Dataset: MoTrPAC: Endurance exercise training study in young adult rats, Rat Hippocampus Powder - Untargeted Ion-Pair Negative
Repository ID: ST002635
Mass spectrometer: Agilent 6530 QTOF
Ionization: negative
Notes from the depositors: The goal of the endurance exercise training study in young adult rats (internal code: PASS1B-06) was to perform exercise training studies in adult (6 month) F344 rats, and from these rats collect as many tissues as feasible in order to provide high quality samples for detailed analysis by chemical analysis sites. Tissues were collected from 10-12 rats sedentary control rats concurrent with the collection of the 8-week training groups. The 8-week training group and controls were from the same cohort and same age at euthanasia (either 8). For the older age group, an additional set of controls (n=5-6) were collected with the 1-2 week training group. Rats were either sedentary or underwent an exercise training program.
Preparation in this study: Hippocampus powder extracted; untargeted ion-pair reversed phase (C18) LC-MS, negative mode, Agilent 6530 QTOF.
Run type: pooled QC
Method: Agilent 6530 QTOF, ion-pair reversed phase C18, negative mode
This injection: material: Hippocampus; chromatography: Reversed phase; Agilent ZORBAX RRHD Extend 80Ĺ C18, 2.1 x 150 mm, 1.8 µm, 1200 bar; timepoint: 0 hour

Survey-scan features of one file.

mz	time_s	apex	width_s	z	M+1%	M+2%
980.017	44	7.3e4	4	1	23	4
1037.931	44	1.1e4	4	1	24	9
982.993	44	8.8e3	4	1	21	-
955.971	44	4.2e3	4	1	20	36
463.009	60	7.1e3	5	-	-	-
724.989	60	6.4e3	5	-	-	-
642.987	60	5.8e3	5	-	-	-
447.035	60	4.6e3	4	-	-	-
904.968	60	4.6e3	4	-	-	-
840.940	60	4.0e3	6	1	41	-
844.963	61	1.9e4	3	-	-	-
1138.893	61	1.3e4	6	-	-	-
567.007	61	1.0e4	3	-	-	-
1024.943	61	9.6e3	3	-	-	-
764.959	61	8.5e3	5	-	-	-
658.962	61	8.1e3	4	-	-	-
756.940	61	7.4e3	4	-	-	-
1041.918	61	5.3e3	7	-	-	-
665.987	61	4.6e3	3	-	-	-
1025.003	65	1.1e4	6	1	34	-
1107.007	65	6.3e3	7	1	36	34
667.023	65	5.2e3	6	-	-	-
201.037	65	3.8e3	4	-	-	-
958.972	66	4.1e4	6	1	26	44
1056.954	66	3.7e4	6	1	37	54
942.996	66	2.1e4	6	1	28	-
1138.961	66	2.0e4	6	1	43	57
1122.983	66	1.2e4	6	1	42	48
59.018	66	8.0e3	7	-	-	-
1022.871	66	7.8e3	6	1	38	88
387.050	66	7.2e3	6	-	-	-
1195.939	66	5.0e3	6	1	97	66
1120.854	66	5.0e3	6	-	-	-
1129.914	66	4.6e3	5	-	-	-
1009.026	66	4.5e3	6	1	37	-
700.972	66	4.5e3	7	-	-	-
1162.928	66	4.1e3	7	1	115	-
1064.943	66	4.0e3	6	1	99	-
911.042	66	3.9e3	6	-	-	-
696.973	67	9.2e4	6	1	19	29
794.956	67	9.1e4	6	1	22	41
712.948	67	8.5e4	6	1	19	39
614.965	67	8.2e4	6	1	15	29
810.931	67	7.4e4	6	1	20	45
778.981	67	7.3e4	6	1	21	33
141.025	67	7.2e4	7	1	6	-
892.939	67	7.2e4	6	1	24	46
598.990	67	6.9e4	6	1	15	25
876.964	67	6.4e4	6	1	26	40
680.998	67	5.7e4	6	1	18	26
974.946	67	5.7e4	6	1	26	47
990.921	67	5.3e4	6	1	26	52
630.940	67	4.7e4	6	1	16	42
908.913	67	4.3e4	6	1	26	57
860.989	67	4.1e4	6	-	-	-
1072.929	67	4.0e4	6	1	42	67
728.923	67	4.0e4	6	1	21	47
516.982	67	4.0e4	6	1	17	25
583.015	67	3.6e4	6	1	16	17
763.006	67	3.6e4	6	1	22	28
418.999	67	3.5e4	6	1	12	22
1088.904	67	3.1e4	6	1	35	75
434.974	67	2.9e4	6	1	11	22
1154.937	67	2.9e4	6	1	45	61
321.016	67	2.9e4	6	1	10	-
826.905	67	2.8e4	6	1	21	53
1006.896	67	2.8e4	6	1	28	67
501.008	67	2.8e4	6	1	13	-
532.957	67	2.8e4	6	1	14	36
1170.912	67	2.6e4	6	1	50	81
157.000	67	2.5e4	6	-	-	-
403.024	67	2.4e4	6	1	14	10
1040.979	67	2.3e4	6	1	34	48
336.991	67	2.1e4	6	1	10	20
1186.887	67	1.9e4	6	1	40	70
862.988	67	1.6e4	6	1	22	18
924.888	67	1.6e4	6	1	26	72
1104.876	67	1.5e4	6	1	35	74
646.915	67	1.4e4	6	-	-	-
305.041	67	1.4e4	6	-	-	-
239.009	67	1.2e4	6	-	-	-
485.032	67	1.1e4	6	1	25	14
548.932	67	1.0e4	6	-	-	-
223.033	67	9.2e3	6	-	-	-
814.930	67	8.9e3	6	1	21	-
450.949	67	8.9e3	6	-	-	-
798.955	67	8.2e3	6	-	-	-
744.898	67	8.1e3	6	-	-	-
896.937	67	7.5e3	6	-	-	-
352.965	67	7.2e3	6	-	-	-
716.947	67	7.2e3	6	-	-	-
1092.902	67	6.7e3	7	1	33	-
842.880	67	6.7e3	6	-	-	-
648.914	67	6.2e3	6	-	-	-
1114.932	67	6.1e3	6	1	71	-
1106.937	67	6.0e3	10	1	52	-
1121.920	67	5.6e3	4	-	-	-
746.896	67	5.6e3	6	-	-	-
1010.898	67	5.4e3	6	-	-	-
847.013	67	5.3e3	6	-	-	-
